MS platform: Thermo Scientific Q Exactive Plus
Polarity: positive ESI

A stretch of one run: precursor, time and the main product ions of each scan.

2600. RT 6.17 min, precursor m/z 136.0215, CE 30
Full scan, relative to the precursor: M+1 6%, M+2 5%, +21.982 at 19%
136.0211 100
56.8611 15

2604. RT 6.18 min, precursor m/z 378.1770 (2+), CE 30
512.2628 31
378.1781 30
361.6516 20
361.1500 50
340.1451 25
326.1826 45
269.1600 22
244.0928 23
226.0826 17
216.0979 29
199.0712 16
195.0873 68
178.0605 18
167.0925 29
159.0921 30
130.0648 27
116.0705 20
110.0712 100
102.0549 33
87.0554 49
86.0965 56
84.0444 16

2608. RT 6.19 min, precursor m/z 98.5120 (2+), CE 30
131.9734 7
116.9947 11
113.9638 11
94.4669 5
87.0042 20
81.0700 100
79.0543 32
72.9375 14
71.0495 10
70.0655 9
69.6099 12
66.6670 6
57.9352 14
56.0500 6
55.0547 10
53.0391 6

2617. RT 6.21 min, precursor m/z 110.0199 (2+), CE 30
118.9572 37
97.4280 46
97.4227 74
69.4834 40
68.7933 100
60.1600 38
57.8675 37
51.4476 37

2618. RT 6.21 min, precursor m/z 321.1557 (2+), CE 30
326.1822 100
312.1499 17
298.1177 19
270.1236 77
256.6333 18
248.1205 23
195.0873 97
187.0865 18
178.0607 37
167.0928 36
159.0917 21
153.0664 16
139.0506 18
132.0806 49
130.0651 52
122.0711 25
110.0711 87
102.0548 17
97.4237 21
86.0965 69
84.0445 72
68.4000 41

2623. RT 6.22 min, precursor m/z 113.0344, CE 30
90.4250 85
80.9144 79
70.9500 79
54.5247 100

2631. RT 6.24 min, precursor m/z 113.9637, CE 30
73.3629 79
52.6505 100

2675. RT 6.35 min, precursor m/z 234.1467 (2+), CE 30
350.2072 20
322.2121 9
304.2022 12
221.1281 7
193.1331 16
179.1069 3
175.6074 7
173.1174 3
161.6104 6
153.1057 17
152.6044 100
147.6125 3
139.1087 11
138.6069 96
118.0859 15
116.0703 4
104.5756 5
88.0216 9
84.0809 24
73.0846 3
72.0811 76
55.0547 5

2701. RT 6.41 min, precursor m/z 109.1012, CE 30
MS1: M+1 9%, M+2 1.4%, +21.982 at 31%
84.0333 56
70.0637 100
70.0604 62

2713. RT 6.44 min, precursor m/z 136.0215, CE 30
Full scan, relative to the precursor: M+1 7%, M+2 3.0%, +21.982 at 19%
136.0212 100
81.5631 18
79.8790 18
59.9084 19
57.3601 19

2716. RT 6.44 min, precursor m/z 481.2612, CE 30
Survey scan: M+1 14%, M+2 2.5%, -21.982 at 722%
481.2614 100
319.0452 1
116.0711 1
113.8516 1
86.0965 1
72.0810 1
70.0654 1
60.0913 1

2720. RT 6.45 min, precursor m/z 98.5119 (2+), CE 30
131.9743 9
128.5884 5
121.2784 6
113.9639 9
103.7122 6
87.0040 6
81.0700 100
79.0545 22
72.9375 11
71.0497 8
70.0656 11
69.6135 8
69.6102 10
66.8610 6
61.6983 6
57.9353 13
55.0547 19
53.0392 7

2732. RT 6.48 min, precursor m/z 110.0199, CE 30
101.4398 48
99.1382 54
97.4223 71
89.4009 54
69.4541 100
69.4506 99
53.2306 43
52.0492 45

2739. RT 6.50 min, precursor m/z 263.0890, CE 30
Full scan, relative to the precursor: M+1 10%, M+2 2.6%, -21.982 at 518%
263.0888 100
120.0806 5
95.0858 2
70.0658 2

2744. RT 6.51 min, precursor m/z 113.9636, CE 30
104.0071 93
99.9852 92
99.8817 81
82.8964 85
79.0901 95
79.0189 88
76.9977 84
72.0530 89
66.0165 82
65.9891 84
63.9031 76
63.0478 73
62.9378 100
62.9170 99
62.0324 78
60.9141 80
60.9044 94
50.9578 95

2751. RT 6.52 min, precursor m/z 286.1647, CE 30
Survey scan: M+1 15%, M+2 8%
178.2977 72
162.4527 69
130.4990 64
119.3382 56
109.6496 58
100.5263 66
97.4252 100
71.0863 75
69.8453 77
67.1905 58
57.1619 59
53.5960 60

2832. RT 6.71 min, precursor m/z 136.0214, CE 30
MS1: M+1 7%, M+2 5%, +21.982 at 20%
136.0213 100
97.4227 47
83.2823 15
76.5043 15
68.3142 76
68.3102 32
53.8352 15
51.8877 17

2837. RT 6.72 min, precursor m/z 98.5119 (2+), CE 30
188.3524 6
164.2485 5
154.1587 6
139.1843 6
131.9734 12
116.9947 11
116.9714 6
113.9636 8
82.7791 5
81.0700 100
79.0547 27
72.9374 8
71.0500 7
70.9501 7
70.0655 13
69.8371 5
62.3535 5
59.7725 6
57.9353 10
55.0546 13
52.4469 6

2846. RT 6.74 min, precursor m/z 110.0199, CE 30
97.4280 58
97.4222 100
93.3914 45
69.5045 43
68.9513 86
53.7929 43
51.4621 45

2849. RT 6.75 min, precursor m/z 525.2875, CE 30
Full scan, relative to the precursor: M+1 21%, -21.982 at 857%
525.2872 100
70.0659 1
58.3655 5
58.3622 2

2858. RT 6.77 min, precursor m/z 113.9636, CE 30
97.4270 65
69.6063 26
68.4213 57
68.4173 100

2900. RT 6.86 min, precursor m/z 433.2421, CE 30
416.1049 4
415.1015 31
398.0945 4
397.0910 33
379.0805 17
367.0806 21
361.0700 4
351.0858 9
349.0705 6
343.0811 7
337.0700 32
325.0702 4
323.0907 19
314.0736 10
313.0701 100
309.0749 8
297.0753 8
295.0600 10
284.0659 16
283.0596 74
271.0596 4
121.0282 5

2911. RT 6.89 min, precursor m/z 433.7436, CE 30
416.1053 10
415.1018 29
398.0948 9
397.0913 30
380.0840 5
379.0808 16
368.0844 6
367.0808 21
361.0701 6
351.0860 7
349.0704 8
343.0811 6
338.0738 10
337.0703 35
323.0909 20
314.0737 23
313.0703 100
309.0750 11
297.0753 7
295.0602 10
284.0647 27
283.0598 82

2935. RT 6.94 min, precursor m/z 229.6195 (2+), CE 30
183.1164 33
176.0896 12
166.0678 11
162.5944 13
162.0926 36
154.0769 8
153.5887 17
153.0875 100
144.5838 11
144.0821 78
139.5915 17
139.0900 90
132.0823 12
131.5761 10
131.0743 45
111.0587 23
110.0509 24
98.0509 24
86.0963 12
84.0806 9
70.0654 12
68.1995 35

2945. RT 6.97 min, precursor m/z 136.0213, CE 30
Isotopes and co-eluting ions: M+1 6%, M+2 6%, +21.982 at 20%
136.0216 100
109.4623 17
103.2250 16
96.1239 14
50.7443 17

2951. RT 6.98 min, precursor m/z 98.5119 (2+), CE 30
142.2007 7
131.9747 9
87.0040 17
82.6048 7
81.0700 100
79.0544 28
72.9375 11
71.0496 13
70.0657 9
57.9353 11
55.7749 6
55.0548 19
55.0522 6
53.0392 11

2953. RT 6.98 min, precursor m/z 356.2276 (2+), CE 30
356.2280 100
339.2018 11
269.7702 4
253.1647 3
229.1552 4
219.1223 6
209.1371 3
177.1122 15
175.0965 17
163.0962 3
133.0856 37
131.0701 33
120.0806 5
103.0751 8
97.4235 11
89.0597 76
87.0441 98
86.0965 8
70.0655 4
68.1833 19
60.0448 5
59.0497 10

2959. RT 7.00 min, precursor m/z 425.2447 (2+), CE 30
479.2965 19
466.2660 8
367.2177 5
366.2133 20
353.1812 15
325.1866 14
281.1296 5
253.1293 45
235.1188 28
199.1799 6
187.0711 6
185.1280 5
169.0603 9
157.1332 7
156.0768 51
110.0711 21
102.0548 10
86.0965 100
84.0446 13
70.0656 17
68.8828 5
68.8790 5

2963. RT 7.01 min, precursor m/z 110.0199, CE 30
97.4263 68
93.9482 41
87.8012 45
68.9547 93
68.9511 100
57.6646 37
57.4495 43

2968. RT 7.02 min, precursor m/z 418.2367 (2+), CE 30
479.2974 14
452.2462 8
366.2138 18
339.1653 16
311.1714 22
263.1389 22
254.1331 5
253.1293 48
235.1188 32
198.0868 5
169.0604 10
156.0766 48
143.1181 13
110.0713 16
102.0547 8
97.4271 6
97.4207 5
87.0997 4
86.0965 100
84.0444 16
70.0655 28
68.4566 16
